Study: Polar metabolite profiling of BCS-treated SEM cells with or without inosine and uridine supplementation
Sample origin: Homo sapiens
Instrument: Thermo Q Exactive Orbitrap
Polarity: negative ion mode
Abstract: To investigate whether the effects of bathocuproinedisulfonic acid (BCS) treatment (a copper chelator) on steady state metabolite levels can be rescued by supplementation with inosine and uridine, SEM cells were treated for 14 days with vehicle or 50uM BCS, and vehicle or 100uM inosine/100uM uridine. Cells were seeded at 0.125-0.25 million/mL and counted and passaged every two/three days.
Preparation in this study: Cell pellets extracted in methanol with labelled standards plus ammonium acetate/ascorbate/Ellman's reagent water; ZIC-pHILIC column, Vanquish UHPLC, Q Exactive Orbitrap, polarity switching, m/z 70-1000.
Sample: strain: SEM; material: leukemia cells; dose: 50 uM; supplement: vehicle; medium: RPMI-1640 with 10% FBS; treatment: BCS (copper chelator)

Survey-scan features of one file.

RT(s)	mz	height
343	189.992	4.9e5
343	154.982	4.1e5
343	399.959	3.0e5
343	118.016	2.9e5
344	395.760	3.7e5
345	394.908	7.2e5
345	172.027	3.4e5
346	758.969	1.1e6
346	394.915	1.0e6
346	175.487	6.9e5
346	197.978	3.9e5
346	100.012	3.4e5
347	116.073	9.7e5
347	395.022	9.3e5
347	427.054	4.9e5
347	281.051	4.6e5
347	396.181	3.9e5
349	288.041	1.3e6
349	408.047	8.3e5
349	721.160	8.1e5
349	394.877	5.5e5
349	307.048	4.9e5
349	708.147	4.9e5
349	242.176	3.9e5
349	151.995	3.3e5
350	813.925	1.4e6
350	154.016	1.2e6
350	759.973	5.0e5
351	122.087	6.2e5
352	394.884	4.3e5
353	153.990	4.1e5
354	372.958	5.6e5
354	407.028	3.2e5
354	815.924	2.9e5
356	394.750	1.3e6
356	257.870	3.9e5
356	417.951	3.1e5
356	258.990	2.0e5
357	428.932	4.7e5
357	306.961	3.1e5
357	293.175	2.5e5
358	306.970	7.9e5
358	822.912	2.3e5
358	197.738	2.1e5
359	120.071	5.0e5
359	276.017	3.7e5
359	108.004	3.6e5
360	394.757	1.2e6
360	379.978	3.7e5
360	828.896	3.6e5
360	310.978	2.9e5
360	585.980	2.6e5
360	394.892	2.2e5
360	90.327	1.6e5
361	100.012	2.4e5
361	175.011	2.1e5
361	835.910	1.8e5
362	201.026	3.6e5
364	302.052	2.0e5
365	395.168	1.0e6
365	490.953	3.9e5
365	395.061	2.8e5
365	261.042	2.4e5
365	364.042	2.4e5
365	641.945	2.2e5
366	159.012	8.0e5
366	834.904	5.0e5
366	247.027	4.9e5
366	365.036	4.9e5
366	173.027	4.6e5
366	137.106	2.3e5
366	144.031	2.0e5
367	520.963	4.2e5
367	407.063	3.7e5
367	536.958	3.1e5
367	395.047	2.9e5
367	126.021	2.5e5
367	158.015	2.3e5
367	214.987	2.0e5
367	596.978	1.9e5
367	170.011	1.7e5
368	257.992	6.8e5
368	189.041	5.6e5
368	142.016	5.1e5
368	124.995	4.8e5
369	187.098	9.6e5
369	333.046	6.0e5
369	447.059	4.3e5
369	107.992	3.4e5
369	395.029	2.7e5
369	258.095	2.6e5
369	173.015	1.7e5
371	287.041	7.4e5
371	207.052	5.5e5
371	366.986	5.1e5
371	395.989	4.6e5
371	294.993	3.5e5
371	378.970	3.1e5
371	236.005	3.0e5
371	133.016	3.0e5
371	335.062	2.9e5
371	99.006	2.2e5
371	665.021	2.1e5
372	231.051	7.4e5
372	274.025	5.1e5
372	291.036	5.0e5
372	203.038	4.8e5
372	315.035	3.0e5
372	203.057	2.8e5
372	286.920	2.3e5
372	112.014	1.9e5
372	200.014	1.7e5
373	406.992	8.3e5
373	274.000	7.6e5
373	287.058	5.3e5
373	319.047	5.1e5
373	247.046	3.8e5
373	425.003	3.4e5
373	389.053	3.1e5
373	321.001	3.0e5
373	431.065	3.0e5
373	437.074	2.9e5
373	203.020	2.9e5
373	277.996	2.8e5
373	593.959	2.6e5
373	121.001	2.6e5
373	259.970	2.2e5
373	139.024	2.0e5
373	237.062	1.8e5
373	165.998	1.8e5
373	266.060	1.8e5
374	119.036	1.1e6
374	113.037	1.0e6
374	254.016	9.2e5
374	382.966	6.8e5
374	288.975	3.7e5
374	187.026	3.0e5
374	124.989	2.8e5
374	151.027	2.3e5
374	101.061	2.2e5
374	201.982	2.1e5
374	143.036	1.9e5
374	74.025	1.2e5
375	87.009	1.2e6
375	113.026	6.0e5
375	465.069	5.0e5
375	422.062	4.9e5
375	333.019	4.7e5
375	503.048	4.6e5
375	188.026	3.5e5
375	116.037	3.3e5
375	230.010	3.0e5
375	291.974	2.3e5
375	199.026	2.2e5
376	265.056	1.4e6
376	88.004	1.0e6
376	152.997	7.9e5
376	305.051	7.7e5
376	151.062	4.3e5
376	275.997	4.0e5
376	297.046	3.2e5
376	278.013	3.0e5
376	129.024	2.3e5
376	289.029	2.0e5
376	137.026	1.7e5
376	193.036	1.7e5
376	286.061	1.4e5
377	141.021	1.1e6
377	460.078	9.4e5
377	162.042	4.4e5
377	159.031	3.7e5
377	169.015	3.3e5
377	256.237	2.8e5
377	149.047	2.2e5
377	215.068	1.5e5
377	367.006	1.3e5
377	101.005	1.2e5
379	218.036	8.1e5
379	375.074	7.3e5
379	153.021	6.9e5
379	283.264	5.5e5
379	260.054	2.7e5
379	515.088	2.5e5
379	186.088	1.8e5
380	183.031	3.7e5
380	322.003	2.8e5
380	469.083	2.7e5
380	121.031	2.4e5
380	200.998	2.1e5
380	126.906	1.5e5
380	417.048	1.5e5
380	118.016	1.4e5
380	279.036	1.4e5
380	433.063	1.2e5
380	228.979	1.1e5
381	593.117	4.3e5
381	453.088	3.0e5
381	129.026	2.0e5
381	115.041	1.6e5
381	181.015	1.4e5
